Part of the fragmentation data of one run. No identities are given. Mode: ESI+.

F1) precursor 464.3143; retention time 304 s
133.0843 | 138
169.1022 | 183
171.1363 | 999
285.1909 | 164
391.1513 | 247
392.1483 | 176
393.1534 | 138
410.1508 | 197
415.1685 | 216
427.2823 | 276

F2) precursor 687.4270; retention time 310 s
75.9806 | 151
109.0989 | 196
335.2330 | 196
353.2504 | 566
371.2559 | 237
389.2692 | 999
390.2716 | 453
407.2738 | 192
411.2567 | 240
683.3413 | 158

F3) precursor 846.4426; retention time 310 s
119.0850 | 812
135.0785 | 334
136.0833 | 133
281.1418 | 251
415.2117 | 999
416.2169 | 396
432.2364 | 470
433.2393 | 99
437.1942 | 601
725.3707 | 84

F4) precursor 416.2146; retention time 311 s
107.0824 | 26
119.0840 | 999
120.0869 | 83
133.0654 | 34
135.0780 | 157
147.0630 | 34
281.1405 | 92
281.1673 | 39
391.1446 | 66
416.2181 | 46

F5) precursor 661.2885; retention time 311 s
101.0218 | 131
190.0824 | 110
271.1464 | 162
299.1402 | 866
301.1236 | 153
333.2016 | 97
335.1615 | 103
343.1673 | 132
457.1930 | 121
661.2891 | 999

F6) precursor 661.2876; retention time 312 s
202.2134 | 108
299.1364 | 767
300.1412 | 135
327.1355 | 118
330.2088 | 161
343.1316 | 103
345.1428 | 103
455.1809 | 180
456.1887 | 127
661.2855 | 999

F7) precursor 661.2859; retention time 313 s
227.1230 | 101
253.1348 | 115
255.1152 | 121
271.1453 | 85
299.1389 | 914
300.1331 | 208
327.1360 | 133
327.1723 | 113
457.1986 | 105
661.2863 | 999

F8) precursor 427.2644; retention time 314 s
216.0583 | 37
254.2494 | 123
285.2411 | 999
286.2464 | 233
365.2133 | 64
371.1515 | 38
405.1581 | 56
408.2514 | 149
409.2526 | 47
425.2676 | 40

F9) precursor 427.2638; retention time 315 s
216.0607 | 93
254.2483 | 76
255.2568 | 46
285.2010 | 47
285.2415 | 999
286.2471 | 227
365.2099 | 46
408.2492 | 208
409.2552 | 108
427.2658 | 163

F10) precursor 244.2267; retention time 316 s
123.1155 | 171
155.9757 | 84
167.1130 | 100
202.0724 | 87
202.2171 | 999
203.1924 | 93
203.2166 | 140
227.2069 | 96
228.1994 | 96
244.2241 | 819

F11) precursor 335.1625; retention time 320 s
85.0998 | 106
120.0862 | 81
137.1386 | 125
152.1047 | 96
175.1495 | 103
202.9988 | 112
257.2130 | 93
277.0829 | 81
333.1452 | 106
335.1636 | 999

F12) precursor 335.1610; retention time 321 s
113.0797 | 99
149.0452 | 119
151.1000 | 109
187.1311 | 102
217.1427 | 123
221.0903 | 119
279.2268 | 150
303.1699 | 109
315.0594 | 140
335.1620 | 999

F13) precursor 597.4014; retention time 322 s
141.0172 | 127
255.2084 | 120
271.2372 | 129
367.3350 | 999
368.3373 | 262
376.2302 | 104
385.3438 | 156
561.3814 | 160
595.2108 | 125
595.2885 | 189

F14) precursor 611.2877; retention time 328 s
133.0868 | 37
199.1345 | 42
210.1144 | 45
227.1219 | 38
271.1425 | 33
297.1237 | 322
298.1240 | 41
325.1545 | 186
330.1556 | 36
611.2842 | 999

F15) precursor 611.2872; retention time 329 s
199.1329 | 32
209.1090 | 41
269.1291 | 45
279.1074 | 39
297.1220 | 285
298.1325 | 38
325.1511 | 165
608.3974 | 33
609.3225 | 56
611.2891 | 999

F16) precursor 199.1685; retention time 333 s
88.0800 | 60
102.0909 | 37
116.1043 | 44
130.1202 | 41
137.1313 | 27
155.1371 | 36
158.9612 | 37
176.9709 | 40
194.9239 | 45
199.1665 | 999

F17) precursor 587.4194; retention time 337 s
89.0583 | 46
133.0849 | 48
177.1105 | 25
199.1687 | 999
200.1721 | 126
331.2472 | 12
569.3909 | 200
570.3936 | 57
571.3959 | 16
587.4197 | 168

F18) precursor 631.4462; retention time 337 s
89.0591 | 50
133.0850 | 56
177.1129 | 25
199.1687 | 999
200.1719 | 126
201.1749 | 15
331.2462 | 11
613.4157 | 121
614.4213 | 41
631.4464 | 176

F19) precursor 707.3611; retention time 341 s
89.0565 | 145
257.2527 | 78
349.1798 | 105
371.1622 | 78
587.4214 | 94
588.4165 | 78
605.4217 | 87
606.4224 | 209
607.4042 | 97
707.3616 | 999

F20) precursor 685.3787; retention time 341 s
89.0574 | 97
90.0618 | 117
133.0835 | 119
199.1716 | 69
564.3245 | 72
605.4246 | 999
606.4192 | 205
606.4570 | 147
683.3135 | 89
683.3646 | 125

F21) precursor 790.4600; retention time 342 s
89.0598 | 34
133.0854 | 53
325.2723 | 36
439.2251 | 47
466.2959 | 49
689.5267 | 99
693.4758 | 999
694.4767 | 373
695.4773 | 71
715.5309 | 36

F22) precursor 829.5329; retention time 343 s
89.0594 | 107
133.0836 | 121
169.1961 | 76
301.2706 | 89
732.5490 | 999
733.5522 | 420
734.5496 | 83
737.4072 | 71
737.5060 | 865
738.5163 | 112

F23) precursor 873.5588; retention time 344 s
89.0569 | 154
117.0935 | 91
133.0845 | 227
257.2450 | 121
759.5566 | 110
776.5766 | 999
777.5756 | 772
778.5839 | 104
781.5319 | 913
782.5306 | 259

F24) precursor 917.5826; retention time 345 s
89.0584 | 131
133.0839 | 103
175.0951 | 77
177.1112 | 114
257.2457 | 71
820.6006 | 999
821.5997 | 368
822.6041 | 135
825.5505 | 903
826.5600 | 236

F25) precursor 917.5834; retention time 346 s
89.0600 | 102
133.0855 | 215
177.1099 | 150
301.2745 | 84
454.2919 | 145
820.6008 | 867
821.6079 | 377
822.6194 | 114
825.5536 | 999
826.5536 | 272

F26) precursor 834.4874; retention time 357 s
89.0570 | 34
177.1114 | 28
719.5048 | 24
732.5513 | 27
733.5517 | 66
734.5520 | 35
737.5043 | 999
738.5076 | 367
739.5164 | 65
740.5195 | 40

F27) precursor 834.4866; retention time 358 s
133.0853 | 31
251.0786 | 22
257.2437 | 19
719.5007 | 23
732.5505 | 19
733.5539 | 99
734.5565 | 24
737.5046 | 999
738.5073 | 335
739.5060 | 74

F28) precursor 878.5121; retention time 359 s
89.0581 | 30
177.1086 | 23
776.5586 | 25
777.5726 | 66
778.5790 | 37
781.5299 | 999
782.5312 | 459
783.5327 | 116
784.5472 | 30
876.4927 | 17

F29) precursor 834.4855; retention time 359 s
133.0861 | 24
177.1109 | 21
279.2077 | 26
719.5000 | 22
733.5529 | 91
734.5633 | 28
737.3967 | 25
737.5042 | 999
738.5068 | 405
739.5128 | 89

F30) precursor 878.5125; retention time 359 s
89.0567 | 28
133.0843 | 55
177.1118 | 45
776.5734 | 34
777.5767 | 97
778.5905 | 42
781.5293 | 999
782.5333 | 493
783.5275 | 147
784.5334 | 49

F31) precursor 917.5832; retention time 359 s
89.0566 | 90
133.0847 | 185
177.1093 | 189
221.1380 | 57
803.5781 | 89
820.6018 | 659
821.6124 | 426
822.6115 | 92
825.5583 | 999
826.5563 | 321

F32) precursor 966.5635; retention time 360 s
131.0821 | 28
257.2456 | 31
865.6377 | 183
866.6331 | 63
869.5025 | 51
869.5840 | 999
870.5812 | 435
871.5851 | 130
949.5496 | 36
950.5243 | 33

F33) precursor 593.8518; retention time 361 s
89.0579 | 999
133.0850 | 489
177.1127 | 339
221.1360 | 336
545.3563 | 391
545.3853 | 260
551.8978 | 250
553.8753 | 443
554.3723 | 425
556.3594 | 388

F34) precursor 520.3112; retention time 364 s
104.1051 | 343
133.0984 | 216
147.1147 | 167
175.1479 | 100
184.0725 | 999
203.1782 | 883
204.1799 | 241
443.2608 | 448
444.2626 | 169
504.3436 | 90

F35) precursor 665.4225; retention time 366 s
87.0425 | 221
89.0581 | 661
121.0633 | 173
133.0845 | 999
177.1116 | 379
199.1264 | 178
221.1387 | 188
247.2034 | 181
291.2350 | 181
665.4206 | 550

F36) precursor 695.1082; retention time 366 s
89.0589 | 999
133.0844 | 758
177.1105 | 321
199.1478 | 332
255.2089 | 337
577.2957 | 250
637.3185 | 606
693.3444 | 278
693.4620 | 365
695.1085 | 466

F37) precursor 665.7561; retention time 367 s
89.0577 | 508
133.0849 | 999
177.1119 | 373
221.1362 | 166
247.2057 | 213
291.2314 | 212
658.4312 | 232
663.7736 | 297
664.1019 | 483
665.7578 | 640

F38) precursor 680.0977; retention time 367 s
89.0584 | 999
124.0800 | 336
133.0842 | 703
146.0942 | 222
177.1137 | 315
221.1370 | 282
247.2070 | 267
673.1149 | 248
678.4500 | 243
680.0970 | 496

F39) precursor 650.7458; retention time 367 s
89.0578 | 711
121.0626 | 330
133.0850 | 999
177.1109 | 430
221.1385 | 354
247.2063 | 366
291.2299 | 235
407.2009 | 241
649.0961 | 288
650.7538 | 366

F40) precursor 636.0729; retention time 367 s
85.0994 | 335
89.0583 | 999
121.0637 | 283
133.0850 | 878
177.1112 | 399
199.1254 | 242
221.1396 | 277
247.2037 | 318
291.2304 | 333
636.0746 | 417

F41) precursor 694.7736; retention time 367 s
89.0581 | 622
133.0838 | 999
177.1120 | 251
247.2049 | 358
265.1630 | 205
291.2327 | 198
615.3331 | 254
637.3224 | 245
693.1199 | 323
694.7739 | 570

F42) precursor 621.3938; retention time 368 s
85.0995 | 218
89.0583 | 999
121.0633 | 317
133.0850 | 721
177.1107 | 509
221.1357 | 282
247.2037 | 302
291.2297 | 239
540.0027 | 218
621.3947 | 279

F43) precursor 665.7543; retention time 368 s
89.0575 | 999
121.0631 | 199
133.0848 | 835
177.1098 | 402
247.2034 | 266
291.2301 | 195
658.4290 | 181
663.7665 | 181
664.0995 | 193
665.7538 | 534

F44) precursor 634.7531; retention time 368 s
85.0993 | 184
87.0425 | 235
89.0580 | 964
121.0637 | 270
124.0789 | 229
133.0848 | 999
177.1104 | 866
221.1380 | 314
291.2332 | 361
634.7511 | 188

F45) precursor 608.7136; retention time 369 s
85.0993 | 212
89.0578 | 999
121.0624 | 233
133.0837 | 623
177.1108 | 577
221.1359 | 272
247.2054 | 301
451.2312 | 227
606.7181 | 285
607.0521 | 313

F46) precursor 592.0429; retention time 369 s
85.0996 | 312
89.0579 | 899
127.1459 | 287
133.0840 | 999
177.1100 | 675
221.1367 | 277
247.2033 | 285
291.2286 | 245
586.3687 | 257
592.0435 | 382

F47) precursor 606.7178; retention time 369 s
85.0992 | 280
87.0429 | 233
89.0579 | 924
121.0634 | 251
133.0836 | 999
177.1091 | 499
247.2051 | 379
291.2321 | 205
601.0441 | 208
606.7203 | 377

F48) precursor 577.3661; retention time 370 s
85.0995 | 287
87.0424 | 193
89.0577 | 999
121.0637 | 247
133.0843 | 822
177.1104 | 618
221.1367 | 245
247.2039 | 230
291.2291 | 216
577.3629 | 192

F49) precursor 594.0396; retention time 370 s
85.0991 | 330
89.0581 | 999
121.0631 | 358
133.0841 | 894
177.1104 | 539
221.1354 | 236
247.2041 | 390
291.2308 | 300
592.0435 | 329
592.3732 | 318

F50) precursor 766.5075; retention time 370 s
87.0428 | 136
89.0583 | 343
121.0614 | 109
133.0844 | 548
177.1104 | 195
247.2029 | 288
291.2304 | 152
757.9984 | 115
758.4986 | 144
766.5073 | 999

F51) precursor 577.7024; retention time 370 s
85.0993 | 256
89.0578 | 669
121.0630 | 296
133.0842 | 999
165.0896 | 176
166.0909 | 185
177.1105 | 405
221.1393 | 229
247.2032 | 252
291.2308 | 243

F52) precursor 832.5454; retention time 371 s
87.0432 | 81
89.0578 | 434
121.0624 | 125
133.0843 | 433
147.0796 | 89
177.1106 | 211
227.1990 | 882
247.2042 | 259
291.2303 | 119
832.5450 | 999

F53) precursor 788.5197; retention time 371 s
89.0582 | 464
121.0632 | 102
131.0699 | 91
133.0841 | 387
177.1097 | 197
227.1991 | 863
228.2033 | 138
247.2039 | 254
291.2305 | 150
788.5207 | 999

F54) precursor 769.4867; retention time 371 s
89.0585 | 463
133.0850 | 641
177.1102 | 254
227.1987 | 358
247.2053 | 245
291.2325 | 293
766.5077 | 850
767.0103 | 999
767.5074 | 497
769.4872 | 640

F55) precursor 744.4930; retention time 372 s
89.0581 | 155
133.0844 | 182
177.1105 | 101
227.1996 | 999
228.2019 | 90
247.2032 | 76
291.2301 | 64
735.9806 | 40
736.4898 | 32
744.4927 | 276

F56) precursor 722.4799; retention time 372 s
87.0421 | 98
89.0584 | 406
121.0633 | 101
133.0849 | 402
177.1115 | 201
247.2054 | 221
291.2300 | 196
713.9669 | 197
714.4728 | 136
722.4821 | 999

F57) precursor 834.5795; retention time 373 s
87.0427 | 29
89.0584 | 82
133.0841 | 102
177.1100 | 50
227.1998 | 999
228.2036 | 154
817.5474 | 44
832.5460 | 58
833.0489 | 56
834.5787 | 571

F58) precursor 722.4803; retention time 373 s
87.0421 | 123
89.0589 | 555
121.0635 | 112
133.0841 | 532
177.1108 | 154
247.2047 | 298
291.2311 | 230
713.9711 | 201
714.4703 | 133
722.4821 | 999

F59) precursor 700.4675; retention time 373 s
89.0583 | 71
133.0849 | 80
177.1105 | 35
227.1996 | 999
228.2031 | 127
247.2060 | 16
685.4730 | 67
686.4755 | 16
692.4523 | 18
700.4667 | 63

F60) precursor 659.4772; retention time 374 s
89.0587 | 62
133.0846 | 73
177.1111 | 33
227.1998 | 999
228.2030 | 137
229.2059 | 15
641.4473 | 89
642.4510 | 33
656.4408 | 25
659.4773 | 149

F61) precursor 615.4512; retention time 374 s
89.0582 | 56
133.0842 | 71
177.1119 | 29
227.1998 | 999
228.2028 | 134
229.2065 | 14
597.4213 | 112
598.4249 | 25
612.9189 | 12
615.4503 | 126

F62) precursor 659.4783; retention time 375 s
89.0586 | 63
133.0849 | 69
177.1105 | 31
227.2000 | 999
228.2033 | 140
641.4462 | 151
642.4506 | 49
656.4434 | 25
656.9443 | 20
659.4779 | 246

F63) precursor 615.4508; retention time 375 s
89.0581 | 47
133.0849 | 64
177.1106 | 24
227.2000 | 999
228.2034 | 149
229.2049 | 15
597.4218 | 121
598.4247 | 48
615.4510 | 135

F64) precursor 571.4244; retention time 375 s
89.0583 | 36
133.0853 | 43
177.1111 | 16
227.2000 | 999
228.2032 | 142
229.2061 | 12
553.3947 | 131
554.3989 | 39
571.4244 | 88

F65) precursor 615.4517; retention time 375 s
89.0585 | 47
133.0847 | 62
177.1120 | 26
227.2001 | 999
228.2038 | 142
229.2060 | 14
597.4229 | 170
598.4257 | 58
599.4301 | 14
615.4510 | 201

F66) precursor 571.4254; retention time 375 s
89.0583 | 39
133.0846 | 49
177.1114 | 22
227.2002 | 999
228.2035 | 141
229.2070 | 15
553.3959 | 155
554.3976 | 45
555.3995 | 11
571.4249 | 111

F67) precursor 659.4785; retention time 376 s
89.0585 | 63
133.0851 | 63
177.1116 | 24
227.2001 | 999
228.2035 | 150
229.2069 | 15
641.4486 | 86
642.4539 | 33
656.4438 | 12
659.4784 | 164

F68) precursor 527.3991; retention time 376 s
89.0592 | 28
133.0849 | 40
177.1115 | 24
227.2002 | 999
228.2035 | 160
229.2068 | 17
509.3685 | 135
510.3719 | 40
527.3981 | 45

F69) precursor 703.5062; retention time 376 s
89.0583 | 72
133.0852 | 63
177.1101 | 30
227.2000 | 999
228.2032 | 135
685.4738 | 76
686.4758 | 23
700.4675 | 28
700.9719 | 26
703.5056 | 173

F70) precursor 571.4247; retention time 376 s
89.0585 | 43
133.0849 | 46
177.1112 | 29
227.1999 | 999
228.2032 | 135
229.2060 | 13
553.3962 | 192
554.3987 | 62
555.4045 | 13
571.4253 | 126

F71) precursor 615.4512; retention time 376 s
89.0584 | 48
133.0847 | 63
177.1110 | 29
221.1366 | 11
227.2001 | 999
228.2034 | 144
229.2062 | 18
597.4207 | 108
598.4263 | 29
615.4521 | 130

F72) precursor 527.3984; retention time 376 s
89.0587 | 31
133.0839 | 29
177.1105 | 12
184.0737 | 15
227.2000 | 999
228.2030 | 142
229.2071 | 17
509.3688 | 137
510.3719 | 41
527.3995 | 51

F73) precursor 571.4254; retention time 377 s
89.0582 | 43
133.0846 | 38
177.1106 | 17
227.1998 | 999
228.2027 | 148
229.2061 | 12
553.3936 | 138
554.3983 | 46
571.4266 | 93

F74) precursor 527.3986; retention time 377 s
89.0587 | 26
133.0847 | 32
177.1105 | 15
184.0719 | 37
227.1998 | 999
228.2030 | 136
229.2069 | 17
509.3687 | 149
510.3718 | 41
527.3965 | 51

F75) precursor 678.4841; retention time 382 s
85.1003 | 53
87.0421 | 66
89.0584 | 231
133.0851 | 324
177.1091 | 94
247.2038 | 103
291.2328 | 179
661.4534 | 157
662.4634 | 58
678.4778 | 999

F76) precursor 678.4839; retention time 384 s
87.0440 | 132
89.0582 | 204
121.0634 | 139
133.0835 | 249
177.1125 | 139
247.2034 | 205
291.2307 | 181
661.4459 | 156
662.4565 | 80
678.4808 | 999

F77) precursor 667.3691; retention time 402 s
133.0819 | 80
177.1074 | 110
325.2715 | 83
427.2823 | 109
487.3017 | 99
547.3226 | 179
607.3439 | 171
608.3487 | 121
665.3810 | 117
667.3702 | 999

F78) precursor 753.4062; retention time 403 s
453.2987 | 152
513.3129 | 102
633.3557 | 147
693.3875 | 221
749.4651 | 206
750.4166 | 203
750.4659 | 261
751.4199 | 315
751.4596 | 200
753.4048 | 999

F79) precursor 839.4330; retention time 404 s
247.2044 | 143
599.3708 | 158
657.3822 | 150
659.3762 | 147
719.3994 | 147
779.4155 | 271
781.4305 | 174
835.4329 | 277
836.4623 | 183
837.4619 | 999

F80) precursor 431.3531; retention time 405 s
151.0748 | 652
165.0884 | 114
166.1003 | 93
221.1173 | 158
231.1347 | 228
321.1758 | 107
342.2444 | 93
413.3389 | 107
429.2944 | 93
431.3471 | 999

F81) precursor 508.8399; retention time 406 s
102.0690 | 93
133.0835 | 184
135.0773 | 83
135.0977 | 61
254.2169 | 60
255.2311 | 999
256.2342 | 281
491.3632 | 92
500.8354 | 68
507.2946 | 184

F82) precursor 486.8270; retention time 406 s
89.0591 | 149
97.0998 | 94
133.0806 | 79
166.0935 | 87
177.1149 | 71
254.1414 | 86
255.2303 | 999
256.2361 | 236
484.3267 | 71
485.3117 | 228

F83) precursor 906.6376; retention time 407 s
89.0588 | 79
133.0847 | 115
177.1115 | 46
255.2318 | 999
256.2336 | 237
663.4077 | 21
845.4824 | 29
889.6141 | 56
903.5824 | 32
906.6413 | 998

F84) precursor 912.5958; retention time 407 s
89.0579 | 75
255.2293 | 104
256.2310 | 89
850.4392 | 45
908.6382 | 107
909.4474 | 197
909.6442 | 60
910.4515 | 130
910.5392 | 52
912.5945 | 999

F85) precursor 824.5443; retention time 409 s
255.2306 | 89
256.2336 | 50
595.3273 | 49
596.3350 | 13
820.5827 | 52
821.5917 | 34
824.5439 | 999

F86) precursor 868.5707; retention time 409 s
133.0835 | 36
145.0997 | 25
255.2297 | 62
256.2350 | 101
257.2357 | 42
639.3514 | 26
858.5394 | 22
864.6061 | 36
866.4782 | 24
868.5708 | 999

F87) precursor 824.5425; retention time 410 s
89.0586 | 23
255.2328 | 47
256.2329 | 46
257.2387 | 26
595.3289 | 22
820.5894 | 41
821.5160 | 15
821.5866 | 22
822.6229 | 14
824.5446 | 999

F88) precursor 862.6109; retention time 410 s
89.0584 | 75
133.0832 | 61
177.1090 | 37
255.1934 | 34
255.2309 | 999
256.2345 | 229
309.1972 | 22
845.5864 | 31
846.5972 | 33
862.6084 | 494

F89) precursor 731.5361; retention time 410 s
89.0576 | 56
133.0839 | 95
134.0899 | 13
177.1130 | 25
255.2308 | 999
256.2347 | 194
257.2368 | 29
713.5016 | 50
714.5113 | 17
731.5361 | 184

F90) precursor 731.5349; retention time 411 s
89.0576 | 47
133.0848 | 61
177.1115 | 23
221.1365 | 10
255.2310 | 999
256.2351 | 159
257.2368 | 19
713.5066 | 48
714.5066 | 14
731.5349 | 168

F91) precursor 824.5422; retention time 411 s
87.0442 | 16
255.2303 | 90
256.2354 | 63
257.2403 | 28
595.3229 | 23
820.5024 | 24
820.5861 | 37
821.0497 | 15
821.5896 | 32
824.5422 | 999

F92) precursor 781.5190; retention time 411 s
256.2376 | 12
551.3013 | 10
779.5128 | 999
781.5216 | 110

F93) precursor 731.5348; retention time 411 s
89.0582 | 52
133.0842 | 60
177.1092 | 26
255.2312 | 999
256.2354 | 183
257.2371 | 21
387.3096 | 12
713.5051 | 84
714.5100 | 35
731.5353 | 279

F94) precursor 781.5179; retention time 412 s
551.3018 | 17
779.5143 | 999
781.5209 | 100

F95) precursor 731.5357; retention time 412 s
89.0588 | 47
133.0841 | 49
177.1108 | 25
255.2311 | 999
256.2351 | 159
257.2384 | 12
299.2559 | 19
713.5049 | 58
714.5054 | 23
731.5367 | 172

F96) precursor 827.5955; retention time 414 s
76.0378 | 78
215.1278 | 109
227.2015 | 221
321.2561 | 67
339.2693 | 288
414.3008 | 999
415.3020 | 365
416.3072 | 56
823.5480 | 68
824.5477 | 74

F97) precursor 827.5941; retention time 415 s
76.0389 | 105
215.1271 | 116
227.1994 | 302
321.2586 | 116
339.2693 | 165
414.3008 | 999
415.3035 | 289
416.3026 | 60
823.5309 | 90
825.4520 | 52

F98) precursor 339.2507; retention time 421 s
83.0853 | 84
117.0171 | 71
128.9965 | 66
146.0827 | 62
159.1237 | 75
179.1824 | 77
296.3326 | 64
307.7721 | 84
337.2542 | 106
339.2555 | 999

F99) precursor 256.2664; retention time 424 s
75.0445 | 607
85.0966 | 446
88.0742 | 785
100.0721 | 518
102.0896 | 999
114.1202 | 553
144.1459 | 589
214.2176 | 446
240.1229 | 392
243.2599 | 678

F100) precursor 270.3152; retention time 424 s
95.0794 | 73
125.0958 | 94
270.3118 | 999

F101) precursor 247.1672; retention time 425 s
124.0862 | 999
130.9988 | 62
148.0853 | 106
165.1110 | 44
232.0403 | 49
247.1702 | 98

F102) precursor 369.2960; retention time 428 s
86.0946 | 87
114.0778 | 68
133.0829 | 82
149.1304 | 65
152.9952 | 60
167.0847 | 65
187.1522 | 120
193.1634 | 95
367.1851 | 101
369.2975 | 999

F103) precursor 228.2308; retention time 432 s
84.0784 | 50
97.0980 | 33
109.0992 | 30
111.1178 | 41
220.8920 | 33
228.2296 | 999

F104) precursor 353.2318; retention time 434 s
97.1021 | 93
109.1025 | 98
121.0699 | 104
147.0825 | 139
313.2892 | 217
325.1331 | 101
331.3038 | 397
332.3056 | 110
333.2971 | 162
353.2305 | 999

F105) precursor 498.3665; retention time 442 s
89.0572 | 167
109.0988 | 44
133.0863 | 69
135.1136 | 50
283.2613 | 999
284.2671 | 178
479.3934 | 52
495.3231 | 61
496.3326 | 77
496.4397 | 43

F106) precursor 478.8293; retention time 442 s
85.0996 | 130
133.0889 | 196
135.0986 | 53
177.1082 | 121
239.2388 | 77
263.1957 | 52
283.2628 | 999
284.2700 | 251
351.1888 | 79
373.2612 | 52

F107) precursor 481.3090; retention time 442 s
89.0576 | 151
133.0846 | 90
177.1082 | 75
210.1148 | 66
227.2001 | 49
239.2371 | 125
283.2628 | 930
284.2660 | 235
479.3354 | 74
481.3099 | 999

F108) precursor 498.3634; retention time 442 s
89.0577 | 143
133.0832 | 92
283.2616 | 999
284.2674 | 282
364.2193 | 80
435.3096 | 96
479.3873 | 94
495.2876 | 157
495.3379 | 142
496.3335 | 80

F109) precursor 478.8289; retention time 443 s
133.0853 | 89
177.1109 | 96
177.1658 | 41
188.1033 | 49
207.1292 | 50
239.2347 | 99
283.2632 | 999
284.2678 | 80
352.1923 | 43
470.3138 | 72

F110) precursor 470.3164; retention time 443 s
123.1145 | 331
146.0577 | 224
283.2170 | 205
283.2672 | 881
284.2672 | 434
351.2515 | 205
413.3593 | 229
467.3676 | 234
468.3326 | 248
470.3189 | 999

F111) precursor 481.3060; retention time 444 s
83.0849 | 73
210.1191 | 60
227.1049 | 60
239.2304 | 113
283.2619 | 449
285.2704 | 71
445.3354 | 80
461.3765 | 73
479.3219 | 182
481.3090 | 999

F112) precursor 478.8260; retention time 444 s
85.0669 | 119
99.1156 | 109
133.0843 | 147
155.0983 | 166
177.1171 | 128
189.0208 | 90
264.1837 | 114
283.2607 | 999
419.3185 | 81
470.3244 | 92

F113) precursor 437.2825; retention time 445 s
98.9835 | 288
116.9945 | 162
133.0818 | 109
283.2635 | 410
284.2702 | 129
377.2660 | 199
378.2659 | 100
435.2729 | 170
435.3151 | 150
437.2865 | 999

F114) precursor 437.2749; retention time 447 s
83.0884 | 377
98.9824 | 943
133.0901 | 399
137.1262 | 389
177.1100 | 588
212.1585 | 377
261.2572 | 377
377.2568 | 455
378.2635 | 999
435.3028 | 455

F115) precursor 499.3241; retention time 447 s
89.0633 | 73
178.1358 | 65
209.1122 | 69
261.2583 | 149
321.2729 | 65
330.2447 | 73
373.2086 | 79
496.3365 | 61
497.3384 | 177
499.3261 | 999

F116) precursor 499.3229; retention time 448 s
95.0862 | 156
109.1000 | 180
177.1094 | 190
262.2569 | 121
277.2256 | 140
283.2693 | 162
321.2792 | 118
443.2437 | 134
497.3360 | 131
499.3273 | 999

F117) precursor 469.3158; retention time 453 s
191.1618 | 38
239.1479 | 49
289.2911 | 48
321.6905 | 39
411.3111 | 53
414.3564 | 45
453.3292 | 36
460.1995 | 45
466.3935 | 65
469.3114 | 999

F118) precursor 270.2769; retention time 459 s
99.1109 | 33
119.0912 | 48
270.2781 | 999

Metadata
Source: Homo sapiens
Mass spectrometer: maXis impact HD
This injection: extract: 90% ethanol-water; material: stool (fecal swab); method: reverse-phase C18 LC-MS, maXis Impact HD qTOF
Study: American Gut Phase 1 - Metabolomics
